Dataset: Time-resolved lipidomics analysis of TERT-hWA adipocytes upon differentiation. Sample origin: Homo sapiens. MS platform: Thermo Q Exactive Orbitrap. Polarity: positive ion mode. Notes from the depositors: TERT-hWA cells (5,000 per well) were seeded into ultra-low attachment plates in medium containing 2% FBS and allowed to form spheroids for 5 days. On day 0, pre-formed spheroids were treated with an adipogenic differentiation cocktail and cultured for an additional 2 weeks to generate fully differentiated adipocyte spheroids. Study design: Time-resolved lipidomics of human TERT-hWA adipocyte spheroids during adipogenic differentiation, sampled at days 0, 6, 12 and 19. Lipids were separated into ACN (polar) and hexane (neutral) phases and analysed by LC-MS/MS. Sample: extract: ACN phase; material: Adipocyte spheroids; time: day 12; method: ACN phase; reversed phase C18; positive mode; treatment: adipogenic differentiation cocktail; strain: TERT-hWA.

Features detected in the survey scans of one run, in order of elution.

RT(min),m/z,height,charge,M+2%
18.57,330.2641,3.7e4,-,-
18.61,300.1138,4.5e4,-,-
18.65,761.8243,5.1e4,-,-
18.65,556.9442,4.8e4,-,-
18.65,321.2055,4.3e4,-,-
18.70,974.8152,7.2e4,-,-
18.70,820.7792,5.7e4,-,-
18.70,375.2144,5.5e4,-,-
18.70,291.1569,4.8e4,-,-
18.70,338.2320,4.6e4,-,-
18.70,281.2110,4.2e4,-,-
18.70,348.2025,3.8e4,-,-
18.74,803.5445,5.5e4,-,-
18.79,1032.7738,5.5e4,-,-
18.79,441.2106,3.7e4,-,-
18.83,321.2406,4.7e4,-,-
18.83,319.2848,3.9e4,-,-
18.87,538.8006,5.1e4,-,-
18.87,253.1051,4.3e4,-,-
18.92,855.8295,4.7e4,-,-
18.92,283.1756,4.5e4,-,-
18.92,304.2124,4.3e4,-,-
18.92,703.8677,4.0e4,-,-
18.96,399.2003,4.3e4,-,-
18.96,557.8641,4.2e4,-,-
19.05,258.1705,5.7e4,-,-
19.05,470.8128,4.3e4,-,-
19.05,413.3235,4.2e4,-,-
19.10,329.2303,6.2e4,-,-
19.10,322.2956,4.6e4,-,-
19.10,765.8380,4.5e4,-,-
19.10,582.8633,3.7e4,-,-
19.10,750.5592,3.7e4,-,-
19.14,906.8270,1.0e5,-,-
19.14,693.8371,4.9e4,-,-
19.14,318.2280,4.5e4,-,-
19.18,379.2531,4.8e4,-,-
19.18,594.6025,4.5e4,-,-
19.18,276.1195,3.6e4,-,-
19.23,271.0332,7.9e4,-,-
19.23,628.1942,4.5e4,-,-
19.23,384.3476,4.2e4,-,-
19.23,365.1941,4.0e4,-,-
19.27,446.8885,8.7e4,-,-
19.27,276.1809,5.4e4,-,-
19.27,305.2522,5.3e4,-,-
19.27,328.3215,4.4e4,-,-
19.36,300.1138,4.6e4,-,-
19.36,257.1749,4.2e4,-,-
19.36,834.2415,3.9e4,-,-
19.41,346.0321,5.1e4,-,-
19.41,613.1839,4.3e4,-,-
19.41,289.1778,3.9e4,-,-
19.45,318.1188,4.8e4,-,-
19.45,304.2124,4.7e4,-,-
19.49,697.8506,5.2e4,-,-
19.49,368.4255,4.9e4,-,-
19.49,286.2744,4.6e4,-,-
19.49,489.8766,4.4e4,-,-
19.54,672.5267,4.5e4,-,-
19.54,625.8500,4.5e4,-,-
19.54,267.2321,4.2e4,-,-
19.54,326.2544,3.9e4,-,-
19.58,855.8292,4.7e4,-,-
19.58,377.2692,4.6e4,-,-
19.58,273.1391,4.5e4,-,-
19.58,344.0350,4.4e4,-,-
19.58,562.5206,4.1e4,-,-
19.63,288.2255,4.2e4,-,-
19.63,368.8718,4.1e4,-,-
19.63,628.1934,3.8e4,-,-
19.67,898.7895,1.2e5,1,-
19.67,700.6283,1.2e5,1,-
19.67,903.7418,1.0e5,1,-
19.67,352.2338,5.0e4,-,-
19.67,327.3819,4.9e4,-,-
19.67,265.1051,4.5e4,-,-
19.67,253.1050,4.4e4,-,-
19.72,851.7111,7.1e4,-,-
19.72,846.7563,6.9e4,-,-
19.72,799.6794,6.0e4,-,-
19.72,298.2459,4.7e4,-,-
19.76,291.1935,4.3e4,-,-
19.81,877.7266,1.3e5,1,-
19.81,536.8034,4.5e4,-,-
19.81,604.7906,4.5e4,-,-
19.85,872.7711,1.2e5,1,-
19.85,896.7986,1.0e5,-,-
19.85,355.2817,6.8e4,-,-
19.85,310.2231,6.1e4,-,-
19.85,368.2923,5.0e4,-,-
19.85,353.1940,4.6e4,-,-
19.85,338.2322,4.4e4,-,-
19.85,344.1858,4.3e4,-,-
19.85,606.7880,3.8e4,-,-
19.90,375.2143,5.3e4,-,-
19.90,341.1945,5.2e4,-,-
19.90,273.1390,4.9e4,-,-
19.90,441.2106,4.7e4,-,-
19.90,289.1414,4.4e4,-,-
19.94,288.2254,4.2e4,-,-
19.98,286.2744,5.0e4,-,-
19.98,283.9733,4.6e4,-,-
19.98,803.5446,4.6e4,-,-
20.03,310.9133,6.9e4,-,-
20.03,344.0352,5.5e4,-,-
20.03,381.3413,4.6e4,-,-
20.03,276.1448,4.2e4,-,-
20.03,384.3476,3.9e4,-,-
20.03,339.1785,3.7e4,-,-
20.07,694.8332,9.2e4,-,-
20.07,337.1626,4.9e4,-,-
20.07,274.1886,4.8e4,-,-
20.07,562.5206,4.4e4,-,-
20.07,267.2320,4.1e4,-,-
20.07,369.2979,3.9e4,-,-
20.12,399.2003,4.8e4,-,-
20.12,563.3709,4.1e4,-,-
20.16,285.1694,5.1e4,-,-
20.16,330.2642,4.4e4,-,-
20.16,301.1632,4.1e4,-,-
20.16,538.1460,4.1e4,-,-
20.21,544.8926,4.2e4,-,-
20.25,585.4775,4.1e4,-,-
20.29,300.2538,5.0e4,-,-
20.29,582.8631,4.2e4,-,-
20.29,457.3505,4.0e4,-,-
20.29,560.4238,4.0e4,-,-
20.34,456.2305,5.9e4,-,-
20.34,291.1935,4.7e4,-,-
20.34,380.2286,4.2e4,-,-
20.34,319.2846,4.1e4,-,-
20.38,402.8250,5.1e4,-,-
20.38,357.2039,4.2e4,-,-
20.43,507.8600,4.0e4,-,-
20.47,555.1774,4.6e4,-,-
20.47,315.1499,4.5e4,-,-
20.52,279.1210,5.5e4,-,-
20.56,514.8764,6.4e4,-,-
20.56,604.7907,5.2e4,-,-
20.56,845.8001,5.0e4,-,-
20.56,921.7311,4.9e4,-,-
20.56,625.8500,4.6e4,-,-
20.56,464.2939,4.4e4,-,-
20.56,898.7960,4.1e4,-,-
20.56,638.6568,3.6e4,-,-
20.60,651.8676,1.0e5,-,-
20.60,964.7862,8.3e4,-,-
20.60,468.8156,5.6e4,-,-
20.60,263.0819,5.1e4,-,-
20.60,538.8006,4.4e4,-,-
20.60,392.2287,4.0e4,-,-
20.65,869.7010,5.2e4,-,-
20.69,300.1810,5.6e4,-,-
20.69,427.2463,5.5e4,-,-
20.69,556.9444,5.1e4,-,-
20.69,291.1569,4.5e4,-,-
20.69,288.2255,3.9e4,-,-
20.74,895.7167,1.1e5,-,-
20.74,462.1472,6.7e4,-,-
20.74,352.2338,4.7e4,-,-
20.74,308.9405,4.4e4,-,-
20.74,338.2321,4.4e4,-,-
20.78,822.7546,7.6e4,-,-
20.78,337.1626,5.1e4,-,-
20.78,304.2124,4.5e4,-,-
20.83,827.7101,8.5e4,-,-
20.83,913.7885,4.2e4,-,-
20.87,735.5399,1.1e5,1,-
20.87,730.5851,6.9e4,-,-
20.87,432.9190,4.2e4,-,-
20.92,567.8928,7.3e4,-,-
20.92,701.4096,4.8e4,-,-
20.92,369.2976,4.0e4,-,-
20.92,348.2021,3.9e4,-,-
20.96,378.9009,9.3e4,-,-
20.96,801.6952,7.2e4,-,-
20.96,456.2305,6.4e4,-,-
20.96,830.8085,5.9e4,-,-
21.01,796.7399,8.2e4,-,-
21.01,409.2721,5.3e4,-,-
21.01,300.1138,5.0e4,-,-
21.01,665.4612,4.7e4,-,-
21.05,752.7915,6.9e4,-,-
21.05,628.1939,4.4e4,-,-
21.05,432.2814,4.2e4,-,-
21.05,319.2845,4.2e4,-,-
21.05,463.1314,4.0e4,-,-
21.09,400.9030,4.7e4,-,-
21.14,326.2543,5.1e4,-,-
21.14,385.2926,4.8e4,-,-
21.14,638.6568,4.5e4,-,-
21.14,606.7879,4.5e4,-,-
21.14,305.1722,4.4e4,-,-
21.23,954.7568,5.1e4,-,-
21.23,672.5262,4.7e4,-,-
21.23,258.2067,4.5e4,-,-
21.23,400.2977,4.2e4,-,-
21.27,762.8209,7.9e4,-,-
21.27,332.9160,6.1e4,-,-
21.27,604.7909,4.6e4,-,-
21.27,431.2381,4.5e4,-,-
21.27,289.1415,4.4e4,-,-
21.27,468.8901,4.2e4,-,-
21.32,352.1032,6.9e4,-,-
21.32,349.2368,4.2e4,-,-
21.32,568.3253,4.0e4,-,-
21.36,341.0938,4.7e4,-,-
21.36,319.2845,4.5e4,-,-
21.40,538.1641,5.0e4,-,-
21.40,301.1633,4.6e4,-,-
21.40,391.2581,4.3e4,-,-
21.40,350.2178,4.2e4,-,-
21.40,489.8768,3.9e4,-,-
21.40,322.2228,3.8e4,-,-
21.45,357.2038,4.5e4,-,-
21.45,384.3476,4.2e4,-,-
21.49,923.7469,8.4e4,-,-
21.49,563.3707,4.8e4,-,-
21.49,256.1547,3.8e4,-,-
21.54,818.7819,8.2e4,-,-
21.54,701.4092,5.0e4,-,-
21.54,283.1754,4.5e4,-,-
21.58,558.8578,1.4e5,-,-
21.58,810.7532,6.9e4,-,-
21.58,563.8223,5.0e4,-,-
21.58,492.4421,5.0e4,-,-
21.58,375.2145,4.8e4,-,-
21.58,688.5216,4.2e4,-,-
21.62,626.8455,1.2e5,-,-
21.62,693.8364,4.9e4,-,-
21.67,897.7316,7.5e4,-,-
21.67,381.3411,5.7e4,-,-
21.67,321.2405,4.8e4,-,-
21.67,252.2173,4.7e4,-,-
21.67,285.9649,4.7e4,-,-
21.67,300.2538,4.7e4,-,-
21.76,614.8196,1.6e5,-,-
21.76,409.2721,4.7e4,-,-
21.76,286.1652,4.5e4,-,-
21.80,448.3508,4.7e4,-,-
21.80,456.2303,4.6e4,-,-
21.85,850.7861,1.4e5,-,-
21.85,855.7425,1.4e5,1,-
21.89,300.1810,5.5e4,-,-
21.89,489.8765,5.2e4,-,-
21.89,399.2003,5.0e4,-,-
21.89,279.1803,4.6e4,-,-
21.89,672.5263,4.3e4,-,-
21.93,606.7880,4.5e4,-,-
21.98,346.0321,5.1e4,-,-
21.98,431.2378,4.2e4,-,-
22.02,820.7785,5.9e4,-,-
22.02,375.2141,4.4e4,-,-
22.02,336.2383,4.4e4,-,-
22.07,829.7266,7.6e4,-,-
22.11,499.9055,9.1e4,-,-
22.11,824.7692,7.1e4,-,-
22.11,304.2123,4.7e4,-,-
22.11,613.1839,4.6e4,-,-
22.11,400.9034,4.4e4,-,-
22.16,267.2320,5.3e4,-,-
22.16,276.1446,4.7e4,-,-
22.16,1032.7739,4.7e4,-,-
22.20,374.3268,4.7e4,-,-
22.20,252.0506,4.6e4,-,-
22.20,307.1520,4.2e4,-,-
22.24,641.8387,9.4e4,-,-
22.24,538.1457,4.9e4,-,-
22.29,697.8504,4.3e4,-,-
22.29,954.7568,3.9e4,-,-
22.33,289.1776,5.4e4,-,-
22.33,330.2641,4.8e4,-,-
22.33,300.1137,4.8e4,-,-
22.33,376.0604,4.6e4,-,-
22.33,268.1992,4.2e4,-,-
22.33,257.2113,3.8e4,-,-
22.42,787.8421,7.8e4,-,-
22.42,357.2039,5.7e4,-,-
22.42,492.4419,5.1e4,-,-
22.42,322.2956,4.9e4,-,-
22.42,367.2101,4.9e4,-,-
22.42,432.9190,4.7e4,-,-
22.42,833.2427,4.6e4,-,-
22.46,344.1856,6.0e4,-,-
22.46,421.8890,5.3e4,-,-
22.46,400.2980,5.0e4,-,-
22.46,555.1776,4.7e4,-,-
22.46,353.1939,4.4e4,-,-
22.46,672.7786,4.2e4,-,-
22.46,377.2688,4.2e4,-,-
22.51,341.2669,5.8e4,-,-
22.51,625.8497,4.7e4,-,-
22.51,693.8368,4.4e4,-,-
22.55,702.5372,6.2e4,-,-
22.60,379.2531,5.4e4,-,-
22.60,402.3583,5.2e4,-,-
22.60,562.5205,5.0e4,-,-
22.60,384.3474,4.5e4,-,-
22.64,684.8042,8.3e4,-,-
22.64,504.3606,4.5e4,-,-
22.64,311.2947,3.7e4,-,-
22.68,719.8549,9.2e4,-,-
22.68,478.9277,4.4e4,-,-
22.68,291.1567,4.0e4,-,-
22.68,391.2581,3.9e4,-,-
22.73,363.9302,1.0e5,-,-
22.73,601.4721,4.9e4,-,-
22.73,279.1936,4.3e4,-,-
22.77,429.3194,6.5e4,-,-
22.77,448.3507,5.6e4,-,-
22.77,252.2173,4.9e4,-,-
22.77,688.5220,4.9e4,-,-
22.82,616.8166,9.9e4,-,-
22.82,909.7894,6.6e4,-,-
22.82,353.2301,4.4e4,-,-
22.82,365.1936,4.2e4,-,-
22.86,904.8334,7.9e4,-,-
22.86,305.1722,5.5e4,-,-
22.86,304.2123,4.6e4,-,-
22.86,954.7562,4.5e4,-,-
22.91,328.2484,4.9e4,-,-
22.95,709.8261,8.3e4,-,-
22.95,556.9441,6.5e4,-,-
22.95,258.2068,5.2e4,-,-
22.99,886.7689,6.7e4,-,-
22.99,777.8135,6.5e4,-,-
22.99,628.1939,5.4e4,-,-
22.99,321.2406,5.1e4,-,-
22.99,283.9732,4.0e4,-,-
23.04,905.8371,5.8e4,-,-
23.04,297.2791,5.2e4,-,-
23.04,353.1941,5.0e4,-,-
23.04,563.8225,4.8e4,-,-
23.04,344.1856,4.4e4,-,-
23.08,672.5262,5.2e4,-,-
23.08,253.1206,5.0e4,-,-
23.08,319.2847,4.9e4,-,-
23.08,283.1755,4.7e4,-,-
23.08,426.2189,4.2e4,-,-
23.13,750.5596,6.0e4,-,-
23.13,348.2022,5.6e4,-,-
23.17,803.5446,5.5e4,-,-
23.22,513.3718,8.1e4,-,-
23.22,381.3412,5.2e4,-,-
23.22,391.2583,4.6e4,-,-
23.26,427.2462,5.4e4,-,-
23.31,288.2254,5.9e4,-,-
23.31,635.8803,4.9e4,-,-
23.31,409.2721,4.7e4,-,-
23.35,538.1641,5.8e4,-,-
23.35,286.1653,4.8e4,-,-
23.35,429.3196,4.6e4,-,-
23.40,638.6570,5.6e4,-,-
23.40,355.1733,5.6e4,-,-
23.40,353.1941,4.9e4,-,-
23.40,300.2538,4.9e4,-,-
23.40,613.1836,4.9e4,-,-
23.40,291.1569,4.8e4,-,-
23.40,463.1317,4.8e4,-,-
23.40,341.2671,4.7e4,-,-
23.40,693.8369,4.4e4,-,-
23.40,344.0351,4.0e4,-,-
23.44,327.3819,5.9e4,-,-
23.44,489.8767,5.2e4,-,-
23.44,339.1784,5.0e4,-,-
23.44,820.7790,4.9e4,-,-
23.44,276.1446,4.7e4,-,-
23.44,457.3504,4.5e4,-,-
23.48,583.8800,1.4e5,-,-
23.48,439.8724,5.4e4,-,-
23.48,441.2107,5.1e4,-,-
23.48,252.0506,5.0e4,-,-
23.48,407.2797,4.9e4,-,-
23.48,830.8083,4.8e4,-,-
23.53,316.2122,5.6e4,-,-
23.53,375.2142,5.4e4,-,-
23.57,538.1463,5.8e4,-,-
23.57,319.2846,4.6e4,-,-
23.62,307.1520,5.5e4,-,-
23.62,252.2173,4.8e4,-,-
23.62,258.2069,4.2e4,-,-
23.66,267.2321,5.1e4,-,-
23.66,334.2228,4.7e4,-,-
23.66,262.9130,4.5e4,-,-
23.71,351.1783,5.7e4,-,-
23.71,305.1721,4.8e4,-,-
23.75,421.8890,4.8e4,-,-
23.79,750.7947,1.1e5,-,-
23.79,309.2838,6.2e4,-,-
23.79,604.7906,5.6e4,-,-
23.79,665.4616,5.4e4,-,-
23.79,405.2641,4.3e4,-,-
23.84,269.0746,6.6e4,-,-
23.84,274.1714,6.4e4,-,-
23.84,295.9427,6.0e4,-,-
23.84,352.1032,5.5e4,-,-
23.84,380.2283,4.7e4,-,-
23.88,310.2006,9.0e4,-,-
23.88,344.1857,5.8e4,-,-
